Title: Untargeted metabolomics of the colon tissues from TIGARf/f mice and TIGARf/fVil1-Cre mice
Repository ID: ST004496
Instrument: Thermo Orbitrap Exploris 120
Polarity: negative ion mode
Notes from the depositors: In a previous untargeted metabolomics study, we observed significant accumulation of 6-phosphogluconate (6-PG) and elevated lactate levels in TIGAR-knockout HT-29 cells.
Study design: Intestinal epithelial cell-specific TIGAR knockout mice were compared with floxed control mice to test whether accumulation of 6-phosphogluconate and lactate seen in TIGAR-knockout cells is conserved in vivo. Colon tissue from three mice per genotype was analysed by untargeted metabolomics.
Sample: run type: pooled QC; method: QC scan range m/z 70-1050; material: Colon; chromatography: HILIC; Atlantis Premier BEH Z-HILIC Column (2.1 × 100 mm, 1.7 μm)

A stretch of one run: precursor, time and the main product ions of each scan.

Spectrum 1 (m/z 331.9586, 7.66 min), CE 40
mz,intensity
61.9884,54
143.9914,7
165.8176,5
201.0709,47
202.0788,94
203.0871,100
249.9557,7
278.3161,6

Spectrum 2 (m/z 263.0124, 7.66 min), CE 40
mz,intensity
59.0138,38
94.8903,4
141.0173,10
201.0713,52
202.0788,100
203.0873,91

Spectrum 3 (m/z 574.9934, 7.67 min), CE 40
mz,intensity
58.9473,4
59.0140,32
141.0176,33
189.7713,5
201.0715,56
202.0788,100
203.0874,100
246.9820,44
328.9854,38
331.8141,4
351.7071,5
410.9874,6

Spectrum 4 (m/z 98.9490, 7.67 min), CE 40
mz,intensity
59.0139,46
98.9491,100

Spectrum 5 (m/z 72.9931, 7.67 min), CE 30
mz,intensity
61.3688,20
72.9932,100

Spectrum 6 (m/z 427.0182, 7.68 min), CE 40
mz,intensity
59.0139,23
141.0168,28
190.1532,3
201.0713,49
202.0788,97
203.0873,100
246.9827,5

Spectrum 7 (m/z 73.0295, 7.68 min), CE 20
mz,intensity
50.0460,84
65.9873,100

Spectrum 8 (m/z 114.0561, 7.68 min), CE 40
mz,intensity
59.0866,12
65.3844,13
74.7447,14
84.4713,15
114.0558,100

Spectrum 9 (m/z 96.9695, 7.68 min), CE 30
mz,intensity
73.0788,38
78.9592,100
78.9657,36
96.9695,75

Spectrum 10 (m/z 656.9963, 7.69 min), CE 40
mz,intensity
58.9204,4
59.0140,20
90.0654,4
141.0173,21
201.0720,41
202.0788,92
202.9772,5
203.0874,100
246.9821,34
328.9841,24
407.6595,4
410.9885,11
465.4719,3

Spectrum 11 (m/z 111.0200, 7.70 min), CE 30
mz,intensity
58.0811,13
67.0190,15
111.0200,100

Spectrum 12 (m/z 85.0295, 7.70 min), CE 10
mz,intensity
57.9934,45
85.0296,100

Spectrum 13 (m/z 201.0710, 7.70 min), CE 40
mz,intensity
59.0139,100
64.0908,3
144.9493,3
157.0363,4
159.0151,5
201.0717,39

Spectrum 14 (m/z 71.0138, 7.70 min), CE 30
mz,intensity
54.2743,24
71.0140,100

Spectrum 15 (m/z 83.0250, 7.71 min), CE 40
mz,intensity
56.7997,1
68.0017,4
79.5613,1
80.8844,1
83.0251,100

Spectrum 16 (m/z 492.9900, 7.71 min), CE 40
mz,intensity
59.0139,23
76.9269,4
141.0167,22
201.0713,40
202.0788,100
203.0869,92
246.9807,30
328.9846,22

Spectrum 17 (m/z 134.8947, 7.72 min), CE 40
mz,intensity
66.0098,63
92.0257,13
93.0206,25
101.1205,3
108.0317,31
134.8948,100

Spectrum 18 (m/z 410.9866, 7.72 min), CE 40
mz,intensity
59.0139,60
69.9978,4
105.1389,4
141.0169,53
201.0714,41
202.0788,98
203.0873,100
246.9815,54
328.9836,8

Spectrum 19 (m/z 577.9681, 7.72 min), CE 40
mz,intensity
59.0135,4
61.9884,33
143.9917,10
163.0988,4
201.0713,49
202.0788,91
203.0874,100
249.9570,11
331.9604,16
348.0235,4
382.8265,4

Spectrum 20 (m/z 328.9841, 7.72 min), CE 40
mz,intensity
59.0138,50
82.1061,3
141.0169,23
162.9820,7
201.0711,44
202.0788,96
203.0869,100
246.9804,23

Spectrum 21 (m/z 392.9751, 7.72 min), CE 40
mz,intensity
61.9885,14
68.9042,4
146.9659,7
191.9166,3
201.0714,42
202.0788,92
203.0870,100
245.0237,4
392.9749,4

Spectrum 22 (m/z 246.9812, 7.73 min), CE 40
mz,intensity
59.0139,30
141.0171,11
201.0712,44
202.0788,95
203.0870,100

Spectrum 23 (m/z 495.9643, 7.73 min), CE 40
mz,intensity
61.9884,32
143.9922,9
201.0715,45
202.0788,100
203.0873,93
249.9554,5
331.9585,9
404.0679,4

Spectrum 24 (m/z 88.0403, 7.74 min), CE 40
mz,intensity
54.8926,4
88.0405,100

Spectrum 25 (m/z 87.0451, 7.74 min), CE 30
mz,intensity
53.0526,40
81.6942,42
87.0453,100

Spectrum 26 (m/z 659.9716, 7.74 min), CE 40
mz,intensity
61.9883,24
70.9878,4
91.0141,4
143.9923,8
201.0711,45
202.0788,90
203.0874,100
246.9829,4
249.9567,10
331.9602,16
413.9598,6
471.5342,4
606.9449,6

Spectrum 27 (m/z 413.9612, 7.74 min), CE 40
mz,intensity
61.9884,38
77.0128,4
143.9913,6
201.0713,48
202.0788,100
203.0879,96
249.9557,14

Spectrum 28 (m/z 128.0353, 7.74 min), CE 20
mz,intensity
50.2856,3
61.0252,3
111.2359,3
128.0355,100

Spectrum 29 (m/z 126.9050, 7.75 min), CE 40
mz,intensity
52.9654,2
59.0142,3
61.9883,6
76.9778,2
126.9051,100

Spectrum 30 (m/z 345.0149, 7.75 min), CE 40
mz,intensity
59.0139,48
99.0076,5
141.0174,39
201.0718,38
202.0788,100
203.0519,4
203.0876,86

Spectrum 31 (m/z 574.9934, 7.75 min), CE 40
mz,intensity
59.0139,32
99.9876,4
141.0173,23
201.0717,38
202.0788,100
203.0873,90
246.9819,31
328.9836,24
364.2279,4
410.9900,6
541.3533,4

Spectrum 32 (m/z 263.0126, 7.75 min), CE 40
mz,intensity
59.0139,37
72.9823,4
141.0172,9
152.0728,5
201.0717,43
202.0788,100
203.0877,84

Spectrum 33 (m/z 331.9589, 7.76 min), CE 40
mz,intensity
61.9884,44
100.0624,4
143.9919,4
152.1199,4
201.0717,52
202.0788,100
203.0872,97

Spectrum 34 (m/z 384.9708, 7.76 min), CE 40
mz,intensity
135.8364,4
201.0717,47
202.0788,96
203.0871,100

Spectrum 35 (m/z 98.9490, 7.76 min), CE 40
mz,intensity
59.0138,41
75.9108,3
98.9491,100

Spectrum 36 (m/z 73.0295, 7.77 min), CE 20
mz,intensity
51.9529,72
57.9938,100

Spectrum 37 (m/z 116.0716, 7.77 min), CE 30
mz,intensity
99.9260,41
116.0718,100

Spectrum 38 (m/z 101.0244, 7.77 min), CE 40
mz,intensity
100.9463,46
101.0610,100

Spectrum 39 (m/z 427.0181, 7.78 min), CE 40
mz,intensity
59.0138,36
63.9756,5
141.0166,35
149.0700,4
152.9490,5
201.0709,39
202.0788,100
203.0867,100
246.9810,9

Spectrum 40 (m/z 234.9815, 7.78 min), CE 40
mz,intensity
51.9883,4
59.0140,19
76.9704,5
168.9898,15
201.0712,48
202.0788,100
203.0870,99
234.9806,7
